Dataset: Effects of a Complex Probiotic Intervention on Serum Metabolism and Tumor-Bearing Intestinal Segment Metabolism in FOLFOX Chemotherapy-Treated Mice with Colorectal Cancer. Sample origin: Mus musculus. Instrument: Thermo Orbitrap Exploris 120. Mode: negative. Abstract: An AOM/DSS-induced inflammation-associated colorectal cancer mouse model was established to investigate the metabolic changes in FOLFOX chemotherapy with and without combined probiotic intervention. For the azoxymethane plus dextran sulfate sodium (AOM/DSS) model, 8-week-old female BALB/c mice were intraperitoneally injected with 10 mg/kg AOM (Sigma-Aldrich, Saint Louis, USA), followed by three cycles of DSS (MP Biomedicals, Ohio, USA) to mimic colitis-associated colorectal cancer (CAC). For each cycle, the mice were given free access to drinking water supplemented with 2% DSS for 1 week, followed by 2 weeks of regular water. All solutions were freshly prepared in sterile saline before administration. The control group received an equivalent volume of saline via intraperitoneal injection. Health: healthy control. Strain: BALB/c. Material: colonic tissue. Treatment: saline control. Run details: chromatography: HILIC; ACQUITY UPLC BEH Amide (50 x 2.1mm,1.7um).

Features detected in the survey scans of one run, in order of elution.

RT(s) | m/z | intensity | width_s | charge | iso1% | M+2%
207 | 309.039 | 1.7e5 | 3 | - | - | -
207 | 646.875 | 1.7e5 | 7 | - | - | -
207 | 507.925 | 1.7e5 | 7 | - | - | -
207 | 145.970 | 1.6e5 | 8 | - | - | -
208 | 161.056 | 2.9e5 | 3 | - | - | -
209 | 606.939 | 1.5e5 | 5 | - | - | -
209 | 565.938 | 1.4e5 | 5 | - | - | -
209 | 361.064 | 1.3e5 | 4 | - | - | -
209 | 164.038 | 1.6e5 | 3 | - | - | -
210 | 105.037 | 7.5e5 | 3 | - | - | -
210 | 248.998 | 2.0e5 | 3 | - | - | -
210 | 218.077 | 1.9e5 | 3 | - | - | -
210 | 466.952 | 1.7e5 | 15 | - | - | -
210 | 548.955 | 1.6e5 | 16 | - | - | -
210 | 331.001 | 1.3e5 | 3 | - | - | -
211 | 194.905 | 2.6e5 | 14 | - | - | -
211 | 426.960 | 2.3e5 | 17 | - | - | -
211 | 204.033 | 2.1e5 | 3 | - | - | -
211 | 495.964 | 1.7e5 | 13 | - | - | -
211 | 630.959 | 1.6e5 | 9 | - | - | -
211 | 413.960 | 1.4e5 | 13 | - | - | -
211 | 390.100 | 5.4e5 | 3 | - | - | -
211 | 508.963 | 3.0e5 | 17 | - | - | -
211 | 472.104 | 2.6e5 | 3 | - | - | -
211 | 320.055 | 1.8e5 | 7 | - | - | -
211 | 429.992 | 1.8e5 | 15 | - | - | -
211 | 301.043 | 1.7e5 | 3 | - | - | -
212 | 743.043 | 3.3e5 | 3 | - | - | -
212 | 571.129 | 2.1e5 | 2 | - | - | -
212 | 719.081 | 1.5e5 | 4 | - | - | -
212 | 202.083 | 1.4e5 | 3 | - | - | -
212 | 767.003 | 1.4e5 | 2 | - | - | -
213 | 313.112 | 1.2e6 | 3 | - | - | -
213 | 391.070 | 1.2e6 | 4 | 1 | 13 | -
213 | 249.046 | 1.1e6 | 4 | - | - | -
213 | 167.043 | 1.1e6 | 3 | 1 | 5 | -
213 | 473.073 | 1.0e6 | 4 | 1 | 16 | -
213 | 413.052 | 9.5e5 | 4 | 1 | 13 | -
213 | 309.067 | 8.3e5 | 3 | - | - | -
213 | 495.054 | 7.0e5 | 4 | 1 | 15 | -
213 | 555.075 | 5.7e5 | 3 | 1 | 18 | -
213 | 127.051 | 5.2e5 | 3 | - | - | -
213 | 661.039 | 5.0e5 | 3 | 1 | 18 | -
213 | 579.037 | 5.0e5 | 3 | 1 | 18 | -
213 | 577.057 | 4.0e5 | 3 | - | - | -
213 | 497.034 | 3.8e5 | 3 | - | - | -
213 | 371.041 | 3.5e5 | 4 | - | - | -
213 | 637.079 | 3.0e5 | 4 | - | - | -
213 | 225.064 | 3.0e5 | 3 | - | - | -
213 | 299.100 | 3.0e5 | 3 | - | - | -
213 | 477.117 | 3.0e5 | 3 | - | - | -
213 | 395.115 | 2.9e5 | 3 | - | - | -
213 | 559.120 | 2.8e5 | 3 | - | - | -
213 | 289.038 | 2.7e5 | 4 | - | - | -
213 | 683.022 | 2.3e5 | 3 | - | - | -
213 | 601.019 | 2.2e5 | 3 | - | - | -
213 | 499.099 | 2.1e5 | 3 | - | - | -
213 | 519.016 | 2.1e5 | 3 | - | - | -
213 | 581.102 | 1.9e5 | 2 | - | - | -
213 | 641.124 | 1.6e5 | 2 | - | - | -
213 | 437.013 | 1.6e5 | 3 | - | - | -
213 | 417.096 | 1.5e5 | 2 | - | - | -
213 | 685.001 | 1.4e5 | 3 | - | - | -
213 | 229.043 | 1.3e5 | 3 | - | - | -
213 | 161.009 | 1.3e5 | 3 | - | - | -
213 | 272.085 | 1.1e6 | 4 | 1 | 6 | -
213 | 102.056 | 5.6e5 | 3 | - | - | -
213 | 346.053 | 4.8e5 | 5 | - | - | -
213 | 329.027 | 2.3e5 | 4 | - | - | -
214 | 186.038 | 1.1e6 | 5 | 1 | 5 | -
214 | 231.059 | 6.5e5 | 4 | - | - | -
214 | 432.046 | 3.3e5 | 7 | - | - | -
214 | 454.028 | 2.2e5 | 5 | - | - | -
214 | 144.027 | 2.2e5 | 5 | - | - | -
214 | 514.049 | 2.0e5 | 7 | - | - | -
214 | 620.013 | 1.9e5 | 6 | - | - | -
214 | 108.093 | 1.8e5 | 3 | - | - | -
214 | 350.043 | 1.8e5 | 7 | - | - | -
214 | 538.010 | 1.8e5 | 5 | - | - | -
214 | 290.022 | 1.7e5 | 5 | - | - | -
214 | 536.031 | 1.5e5 | 6 | - | - | -
214 | 702.016 | 1.3e5 | 5 | - | - | -
215 | 216.023 | 7.0e5 | 5 | - | - | -
215 | 213.049 | 4.0e5 | 6 | - | - | -
215 | 258.070 | 2.5e5 | 4 | - | - | -
215 | 210.028 | 2.0e5 | 3 | - | - | -
215 | 245.113 | 1.9e5 | 3 | - | - | -
215 | 459.057 | 1.9e5 | 6 | - | - | -
215 | 377.054 | 1.8e5 | 7 | - | - | -
215 | 235.030 | 1.7e5 | 5 | - | - | -
215 | 372.025 | 1.6e5 | 7 | - | - | -
215 | 481.039 | 1.3e5 | 5 | - | - | -
215 | 456.007 | 1.3e5 | 6 | - | - | -
215 | 218.066 | 4.2e5 | 2 | - | - | -
215 | 399.036 | 1.7e5 | 6 | - | - | -
216 | 197.033 | 1.7e6 | 3 | - | - | -
216 | 145.050 | 2.9e5 | 3 | - | - | -
216 | 279.035 | 2.4e5 | 3 | - | - | -
216 | 301.017 | 1.7e5 | 3 | - | - | -
216 | 445.130 | 1.6e5 | 9 | - | - | -
